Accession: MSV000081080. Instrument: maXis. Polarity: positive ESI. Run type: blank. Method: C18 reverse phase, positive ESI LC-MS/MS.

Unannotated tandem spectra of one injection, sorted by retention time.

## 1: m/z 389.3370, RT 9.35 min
'60.049': 9.6 | '136.067': 18.6 | '149.023': 100.0 | '149.139': 14.9 | '166.054': 11.0 | '176.076': 14.7 |
'179.112': 10.2 | '184.895': 9.6 | '184.986': 9.6 | '185.887': 16.3 | '206.043': 10.8 | '218.090': 13.9 |
'222.143': 11.4 | '230.106': 12.0 | '237.039': 10.0 | '256.268': 14.1 | '277.106': 12.5 | '282.282': 10.2 |
'302.211': 9.6 | '343.305': 10.6 | '387.239': 25.7 | '389.343': 19.8

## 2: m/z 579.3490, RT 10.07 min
'111.041': 14.7 | '148.962': 13.9 | '148.986': 13.3 | '202.045': 12.8 | '203.029': 10.3 | '206.931': 10.1 |
'216.072': 10.9 | '217.102': 12.0 | '245.051': 10.5 | '274.053': 12.8 | '277.146': 13.5 | '278.196': 10.3 |
'295.093': 11.8 | '313.336': 10.3 | '327.203': 12.8 | '327.289': 10.1 | '328.238': 10.7 | '341.205': 12.0 |
'372.306': 12.4 | '380.933': 10.9 | '460.950': 10.3 | '579.349': 100.0

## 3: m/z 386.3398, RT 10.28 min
'115.072': 12.5 | '132.108': 17.4 | '136.021': 11.5 | '145.096': 11.1 | '148.986': 14.6 | '152.870': 11.5 |
'156.171': 12.3 | '158.969': 13.2 | '184.890': 18.0 | '188.117': 11.1 | '223.012': 12.8 | '232.107': 13.8 |
'232.980': 11.5 | '255.117': 11.3 | '255.142': 14.8 | '319.216': 12.5 | '327.196': 11.9 | '343.264': 14.6 |
'344.234': 12.3 | '357.159': 12.5 | '384.281': 11.5 | '386.343': 100.0

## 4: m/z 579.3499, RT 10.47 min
'116.018': 10.9 | '162.994': 8.1 | '184.893': 8.3 | '191.062': 8.9 | '199.052': 8.0 | '228.093': 12.4 |
'233.077': 8.6 | '245.014': 9.1 | '255.054': 7.8 | '278.186': 7.8 | '280.922': 8.8 | '284.911': 9.8 |
'304.032': 10.1 | '327.224': 24.9 | '343.230': 9.8 | '372.165': 8.3 | '403.174': 8.6 | '409.063': 8.5 |
'441.105': 9.3 | '441.226': 8.1 | '531.169': 10.7 | '579.352': 100.0

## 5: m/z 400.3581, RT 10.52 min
'89.058': 10.3 | '133.097': 8.2 | '134.998': 8.2 | '148.979': 7.8 | '155.082': 8.3 | '160.013': 8.6 |
'162.996': 18.9 | '172.132': 15.3 | '191.103': 7.8 | '208.915': 7.1 | '212.145': 8.7 | '222.131': 9.1 |
'230.994': 8.3 | '232.977': 8.3 | '233.078': 17.2 | '241.106': 7.6 | '245.179': 8.2 | '267.069': 8.5 |
'284.265': 13.5 | '380.312': 7.3 | '386.403': 9.1 | '400.356': 100.0

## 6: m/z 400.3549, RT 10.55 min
'116.069': 14.1 | '119.085': 13.0 | '148.015': 16.8 | '169.100': 13.0 | '179.029': 11.7 | '185.118': 12.6 |
'187.038': 11.7 | '234.072': 25.4 | '251.734': 12.4 | '255.078': 12.8 | '285.081': 12.8 | '287.196': 11.7 |
'297.056': 12.2 | '311.298': 12.4 | '327.199': 14.1 | '340.269': 13.4 | '343.221': 18.7 | '355.187': 15.1 |
'359.254': 12.0 | '377.904': 13.6 | '398.235': 12.6 | '400.359': 100.0

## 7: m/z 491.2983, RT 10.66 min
'90.974': 16.1 | '127.097': 12.7 | '158.961': 21.4 | '162.999': 13.1 | '171.943': 11.2 | '184.889': 29.4 |
'187.970': 11.4 | '191.046': 14.0 | '217.094': 14.6 | '218.076': 11.7 | '221.008': 15.5 | '229.085': 13.6 |
'263.024': 12.1 | '315.198': 15.7 | '322.004': 11.4 | '326.129': 15.7 | '328.010': 13.3 | '332.160': 11.7 |
'434.272': 12.1 | '484.344': 14.0 | '489.300': 22.9 | '491.298': 100.0

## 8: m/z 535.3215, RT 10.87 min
'90.972': 9.5 | '140.042': 11.6 | '147.911': 9.7 | '184.980': 16.6 | '228.965': 10.2 | '232.064': 10.1 |
'255.076': 12.0 | '256.058': 10.2 | '261.102': 10.1 | '276.934': 12.1 | '298.188': 9.7 | '299.123': 9.5 |
'329.072': 12.6 | '345.035': 11.3 | '355.249': 10.1 | '403.166': 12.0 | '442.291': 9.7 | '451.254': 11.4 |
'489.317': 11.4 | '533.279': 10.7 | '533.320': 15.6 | '535.323': 100.0

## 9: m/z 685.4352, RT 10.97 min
'90.976': 12.3 | '158.961': 7.6 | '213.009': 6.7 | '245.114': 7.6 | '255.060': 10.2 | '281.065': 7.6 |
'283.105': 9.2 | '287.187': 8.6 | '315.187': 8.3 | '341.962': 9.8 | '343.221': 12.1 | '345.198': 10.7 |
'345.227': 7.8 | '346.233': 7.0 | '365.203': 7.4 | '366.987': 7.6 | '369.168': 8.9 | '383.117': 7.1 |
'418.847': 11.3 | '442.175': 7.1 | '551.091': 8.0 | '685.437': 100.0

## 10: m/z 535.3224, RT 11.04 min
'90.972': 8.4 | '111.041': 8.1 | '135.005': 9.6 | '135.111': 8.9 | '139.098': 7.9 | '155.035': 8.7 |
'161.018': 10.4 | '162.997': 26.4 | '173.016': 7.5 | '184.973': 11.6 | '232.059': 7.5 | '233.077': 8.0 |
'255.124': 10.5 | '271.120': 8.5 | '281.058': 9.3 | '301.216': 7.7 | '302.208': 7.9 | '318.797': 8.0 |
'330.235': 7.6 | '353.087': 7.9 | '355.257': 8.0 | '535.322': 100.0

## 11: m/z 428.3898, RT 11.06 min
'90.977': 18.7 | '90.991': 12.0 | '95.085': 8.6 | '158.963': 33.3 | '169.028': 6.8 | '193.040': 7.8 |
'204.121': 7.3 | '217.014': 6.7 | '217.076': 6.0 | '230.152': 6.0 | '244.999': 6.7 | '261.106': 9.1 |
'313.073': 6.1 | '356.341': 6.4 | '361.266': 6.5 | '362.094': 6.8 | '362.306': 6.4 | '401.133': 7.2 |
'412.360': 7.6 | '413.373': 6.8 | '426.321': 7.4 | '428.390': 100.0

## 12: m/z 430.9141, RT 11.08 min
'90.977': 34.2 | '97.027': 16.0 | '103.982': 13.1 | '149.096': 14.6 | '158.965': 68.9 | '163.000': 16.6 |
'174.087': 12.2 | '184.030': 12.2 | '216.918': 12.0 | '255.130': 12.4 | '287.220': 13.1 | '294.938': 19.5 |
'301.258': 17.3 | '327.157': 13.1 | '328.150': 12.6 | '370.265': 13.3 | '385.224': 14.9 | '428.385': 100.0 |
'429.249': 17.7 | '429.284': 12.9 | '429.345': 19.5 | '429.392': 60.1

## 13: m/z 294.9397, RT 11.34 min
'65.004': 9.8 | '83.038': 9.3 | '90.978': 10.0 | '115.963': 100.0 | '117.959': 53.5 | '118.968': 9.8 |
'126.970': 9.7 | '131.002': 10.5 | '133.972': 26.7 | '135.928': 10.5 | '136.118': 10.3 | '143.082': 9.5 |
'147.088': 11.3 | '149.098': 10.5 | '150.105': 9.8 | '158.965': 19.3 | '184.030': 10.2 | '211.943': 9.8 |
'215.095': 9.7 | '229.963': 10.8 | '251.968': 9.8 | '254.282': 17.7

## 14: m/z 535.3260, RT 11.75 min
'90.976': 8.5 | '107.088': 8.0 | '126.071': 9.3 | '139.995': 8.6 | '163.000': 24.6 | '174.994': 8.2 |
'178.993': 7.7 | '230.173': 7.7 | '237.943': 7.3 | '257.013': 7.2 | '259.121': 8.5 | '266.936': 8.8 |
'301.209': 11.3 | '302.215': 8.9 | '307.257': 8.6 | '330.990': 10.1 | '356.979': 7.7 | '402.739': 7.4 |
'414.315': 9.4 | '425.132': 8.2 | '533.375': 9.4 | '535.323': 100.0

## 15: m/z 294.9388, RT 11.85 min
'97.956': 8.8 | '98.958': 11.9 | '106.074': 8.6 | '114.952': 9.8 | '115.964': 100.0 | '117.960': 97.9 |
'118.960': 13.8 | '119.957': 33.4 | '131.006': 9.3 | '132.950': 16.0 | '133.974': 8.6 | '172.085': 9.3 |
'199.116': 9.4 | '211.069': 9.1 | '213.942': 9.3 | '215.088': 9.4 | '216.122': 9.0 | '229.960': 9.4 |
'254.137': 9.0 | '254.289': 9.6 | '255.155': 10.6 | '279.198': 9.8

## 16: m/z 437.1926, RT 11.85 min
'132.986': 14.5 | '148.984': 11.2 | '162.995': 14.5 | '173.026': 10.8 | '201.017': 16.7 | '207.020': 12.0 |
'217.075': 12.0 | '239.174': 11.4 | '270.062': 11.4 | '298.370': 15.0 | '313.156': 11.0 | '315.140': 14.1 |
'319.190': 13.3 | '324.336': 10.8 | '337.122': 11.2 | '349.101': 11.2 | '371.239': 10.6 | '388.967': 12.4 |
'389.194': 12.9 | '392.157': 12.9 | '435.321': 11.6 | '437.194': 100.0

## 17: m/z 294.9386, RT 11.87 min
'45.988': 9.3 | '90.977': 26.0 | '94.947': 9.3 | '98.964': 8.9 | '115.963': 100.0 | '117.958': 47.7 |
'119.954': 17.8 | '121.087': 8.2 | '133.976': 14.5 | '135.968': 18.7 | '144.961': 11.1 | '154.120': 9.9 |
'158.964': 14.5 | '172.083': 10.5 | '179.069': 8.8 | '223.038': 10.5 | '224.147': 8.9 | '225.002': 10.2 |
'229.955': 14.6 | '232.958': 9.3 | '255.294': 10.5 | '293.132': 8.8

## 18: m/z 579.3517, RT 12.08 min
'107.968': 13.4 | '109.072': 11.3 | '143.048': 13.0 | '155.041': 12.9 | '177.021': 13.6 | '189.009': 11.2 |
'213.110': 10.8 | '226.035': 11.2 | '229.118': 11.9 | '255.056': 13.0 | '262.859': 11.2 | '325.221': 10.8 |
'326.240': 10.6 | '345.193': 15.1 | '348.225': 12.3 | '349.123': 10.6 | '351.098': 13.2 | '373.233': 18.2 |
'374.238': 18.5 | '445.059': 10.8 | '513.198': 10.6 | '579.349': 100.0

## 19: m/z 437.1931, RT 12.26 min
'116.993': 9.6 | '125.095': 8.8 | '134.998': 17.6 | '162.998': 25.9 | '178.897': 11.4 | '184.983': 16.6 |
'206.097': 9.6 | '255.058': 10.4 | '259.057': 10.3 | '287.150': 9.8 | '301.147': 13.9 | '303.187': 9.6 |
'325.215': 13.8 | '327.225': 13.9 | '354.104': 10.6 | '362.211': 10.3 | '371.222': 9.6 | '371.264': 10.8 |
'388.948': 9.0 | '389.266': 9.3 | '435.324': 9.0 | '437.194': 100.0

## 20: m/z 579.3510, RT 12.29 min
'132.994': 11.7 | '146.094': 9.6 | '158.965': 20.6 | '184.913': 11.2 | '192.099': 10.1 | '253.112': 12.4 |
'306.972': 9.6 | '310.931': 9.4 | '325.907': 11.0 | '327.231': 28.4 | '332.185': 9.9 | '344.233': 10.1 |
'349.261': 9.6 | '351.215': 11.3 | '374.233': 10.1 | '443.151': 13.9 | '445.060': 12.0 | '445.253': 9.9 |
'534.345': 13.6 | '577.372': 11.3 | '577.410': 12.4 | '579.348': 100.0

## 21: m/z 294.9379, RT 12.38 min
'90.975': 21.6 | '98.962': 10.3 | '114.957': 11.0 | '115.964': 100.0 | '116.972': 12.5 | '117.960': 47.9 |
'119.954': 24.9 | '133.980': 10.5 | '135.972': 9.6 | '145.965': 10.3 | '148.955': 11.0 | '151.988': 13.5 |
'158.965': 24.6 | '161.977': 15.0 | '177.045': 9.0 | '211.945': 9.8 | '213.939': 10.8 | '220.115': 9.0 |
'224.073': 9.5 | '229.954': 13.5 | '247.967': 23.9 | '254.282': 10.5

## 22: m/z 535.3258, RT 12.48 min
'90.972': 13.1 | '158.962': 16.9 | '163.000': 8.8 | '183.055': 9.0 | '195.945': 11.6 | '198.999': 10.0 |
'203.029': 9.0 | '211.206': 10.3 | '233.032': 11.0 | '233.135': 10.5 | '238.118': 11.0 | '243.182': 8.5 |
'255.055': 8.8 | '325.221': 8.7 | '352.762': 9.2 | '359.293': 10.8 | '455.826': 9.3 | '480.214': 9.8 |
'487.235': 8.7 | '532.338': 10.5 | '533.224': 9.0 | '535.323': 100.0

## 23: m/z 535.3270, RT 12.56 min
'135.000': 13.6 | '162.013': 10.5 | '162.993': 22.7 | '164.003': 10.5 | '171.972': 13.1 | '175.001': 10.9 |
'187.017': 9.8 | '207.023': 9.9 | '222.016': 10.5 | '261.109': 11.8 | '270.950': 10.7 | '283.087': 11.0 |
'301.207': 22.1 | '305.253': 12.2 | '315.204': 10.1 | '321.771': 11.8 | '328.953': 9.6 | '343.250': 9.6 |
'351.147': 9.6 | '355.272': 12.9 | '533.362': 11.2 | '535.325': 100.0

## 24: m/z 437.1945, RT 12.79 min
'122.048': 11.4 | '145.103': 8.0 | '158.967': 8.4 | '233.081': 13.4 | '254.924': 8.9 | '255.056': 17.2 |
'267.128': 10.1 | '268.035': 8.0 | '271.159': 7.8 | '301.045': 8.9 | '301.138': 11.9 | '301.207': 8.7 |
'310.675': 8.1 | '312.166': 8.9 | '325.204': 10.3 | '325.236': 7.8 | '325.792': 8.9 | '327.221': 8.0 |
'331.179': 7.8 | '373.217': 9.0 | '380.243': 8.7 | '437.195': 100.0

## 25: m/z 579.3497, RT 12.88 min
'87.980': 11.1 | '111.001': 7.5 | '156.999': 11.2 | '162.996': 6.8 | '255.059': 10.5 | '255.142': 9.9 |
'256.067': 7.4 | '273.137': 8.9 | '279.009': 7.8 | '281.118': 9.5 | '327.227': 11.8 | '328.226': 11.8 |
'337.170': 6.8 | '343.191': 7.4 | '343.233': 7.7 | '343.275': 7.7 | '345.217': 7.5 | '367.192': 9.4 |
'368.148': 6.2 | '397.082': 7.1 | '515.060': 8.8 | '579.351': 100.0

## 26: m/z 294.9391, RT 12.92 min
'90.974': 10.0 | '98.094': 11.0 | '98.962': 11.7 | '101.959': 10.2 | '115.962': 100.0 | '116.970': 10.4 |
'117.960': 58.6 | '119.954': 35.3 | '133.977': 31.4 | '135.969': 9.7 | '137.092': 10.2 | '158.966': 14.1 |
'181.059': 9.0 | '185.969': 9.5 | '199.072': 9.2 | '228.027': 10.2 | '236.107': 11.5 | '247.965': 16.5 |
'253.855': 9.8 | '254.141': 11.2 | '285.831': 9.2 | '293.187': 9.0

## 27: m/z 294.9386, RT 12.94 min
'90.974': 14.3 | '98.960': 7.8 | '115.964': 100.0 | '116.968': 8.6 | '117.960': 42.9 | '127.959': 8.2 |
'133.975': 21.8 | '135.972': 14.0 | '143.951': 7.9 | '151.939': 8.7 | '158.964': 11.4 | '161.028': 9.4 |
'177.090': 9.9 | '179.112': 8.2 | '192.088': 8.2 | '211.944': 10.8 | '229.910': 8.0 | '229.959': 14.2 |
'231.955': 15.9 | '247.967': 16.0 | '249.974': 8.8 | '253.269': 8.0

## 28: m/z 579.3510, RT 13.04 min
'90.975': 11.7 | '107.965': 14.1 | '155.033': 11.9 | '163.149': 12.3 | '216.903': 11.7 | '245.036': 13.1 |
'255.055': 16.0 | '318.212': 11.9 | '324.960': 11.5 | '325.190': 17.0 | '328.233': 10.4 | '336.223': 10.6 |
'339.160': 14.5 | '373.670': 11.0 | '374.240': 15.3 | '382.059': 12.5 | '409.072': 11.2 | '417.262': 12.7 |
'496.242': 10.4 | '535.131': 10.8 | '577.362': 11.9 | '579.352': 100.0

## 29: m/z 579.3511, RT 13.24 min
'90.979': 12.8 | '171.068': 10.1 | '181.088': 8.8 | '212.067': 11.3 | '221.001': 8.9 | '233.071': 8.8 |
'241.041': 10.9 | '255.053': 10.3 | '278.192': 8.3 | '287.147': 8.9 | '299.191': 8.3 | '300.207': 11.3 |
'315.144': 9.8 | '327.226': 19.4 | '343.222': 8.9 | '345.023': 10.4 | '373.229': 27.6 | '411.148': 12.1 |
'417.659': 8.9 | '433.257': 8.4 | '494.245': 8.3 | '579.348': 100.0

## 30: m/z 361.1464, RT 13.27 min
'132.984': 11.0 | '135.928': 10.7 | '158.965': 24.3 | '159.973': 17.1 | '190.123': 12.7 | '221.181': 11.8 |
'233.105': 13.2 | '233.156': 11.8 | '245.101': 12.3 | '245.883': 11.4 | '246.073': 14.0 | '246.117': 11.4 |
'251.069': 13.6 | '273.879': 11.4 | '294.022': 13.4 | '313.199': 15.6 | '315.148': 14.0 | '358.814': 13.8 |
'359.173': 12.3 | '359.207': 16.2 | '359.333': 16.4 | '361.148': 100.0

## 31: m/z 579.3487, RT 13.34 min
'174.994': 9.2 | '210.213': 8.6 | '221.010': 9.2 | '226.951': 8.4 | '232.977': 8.9 | '242.067': 9.4 |
'246.079': 9.9 | '250.995': 7.9 | '254.067': 7.9 | '311.169': 8.1 | '313.977': 9.7 | '316.229': 8.3 |
'327.227': 10.9 | '357.197': 9.9 | '373.227': 12.5 | '373.278': 8.8 | '411.165': 8.3 | '443.262': 8.3 |
'444.158': 9.6 | '532.393': 8.8 | '576.407': 9.7 | '579.351': 100.0

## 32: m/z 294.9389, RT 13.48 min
'64.937': 9.7 | '97.102': 8.5 | '102.075': 10.1 | '115.964': 100.0 | '116.972': 18.8 | '117.959': 81.3 |
'119.967': 10.6 | '120.005': 10.7 | '126.971': 9.1 | '133.974': 28.6 | '135.971': 14.3 | '150.037': 8.5 |
'158.964': 22.8 | '172.092': 9.4 | '172.964': 9.4 | '211.956': 8.9 | '213.123': 8.3 | '214.096': 8.5 |
'222.161': 9.5 | '223.098': 9.5 | '229.960': 13.1 | '231.957': 10.0

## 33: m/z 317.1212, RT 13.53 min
'115.961': 8.7 | '133.930': 22.2 | '135.927': 16.9 | '137.106': 10.2 | '138.981': 11.2 | '145.120': 9.4 |
'148.964': 8.2 | '148.984': 23.6 | '150.103': 14.0 | '151.941': 14.0 | '171.115': 9.0 | '177.064': 7.6 |
'183.104': 11.0 | '184.894': 7.9 | '200.145': 8.9 | '201.032': 7.7 | '209.099': 10.5 | '213.114': 13.0 |
'235.854': 10.0 | '243.889': 10.5 | '271.881': 7.9 | '317.122': 100.0

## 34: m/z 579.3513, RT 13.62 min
'141.053': 7.7 | '163.001': 8.9 | '178.894': 8.6 | '183.028': 7.5 | '185.018': 7.7 | '215.062': 11.8 |
'249.945': 7.1 | '255.050': 8.6 | '274.932': 7.5 | '278.955': 7.7 | '279.155': 8.3 | '324.000': 8.0 |
'327.225': 11.4 | '343.216': 14.4 | '369.083': 7.8 | '373.234': 12.9 | '493.256': 7.2 | '507.306': 7.5 |
'515.062': 7.4 | '534.357': 9.2 | '577.335': 7.8 | '579.351': 100.0

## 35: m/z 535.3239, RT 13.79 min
'90.980': 10.1 | '116.992': 9.1 | '152.995': 7.7 | '158.970': 9.4 | '162.998': 16.3 | '166.820': 9.0 |
'199.824': 10.7 | '199.914': 8.0 | '230.242': 8.6 | '233.076': 8.3 | '240.936': 8.3 | '278.186': 10.1 |
'299.267': 7.6 | '302.211': 7.7 | '325.208': 8.1 | '335.137': 10.7 | '349.212': 7.6 | '401.162': 8.0 |
'402.109': 11.0 | '442.057': 8.4 | '466.310': 7.9 | '535.324': 100.0

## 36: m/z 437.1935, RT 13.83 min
'68.994': 10.7 | '131.002': 11.2 | '158.963': 10.1 | '162.999': 13.4 | '181.011': 9.4 | '210.080': 11.0 |
'222.036': 9.4 | '255.065': 14.5 | '257.134': 11.9 | '299.127': 10.7 | '301.170': 10.9 | '325.209': 26.2 |
'327.221': 11.6 | '333.175': 12.1 | '369.210': 12.3 | '373.236': 12.8 | '388.353': 11.0 | '395.195': 9.8 |
'407.794': 10.5 | '420.309': 12.8 | '435.327': 22.6 | '437.194': 100.0

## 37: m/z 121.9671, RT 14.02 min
'83.062': 100.0 | '90.935': 49.6 | '92.051': 35.0 | '96.083': 40.1 | '102.973': 30.7 | '106.063': 40.1 |
'107.062': 39.4
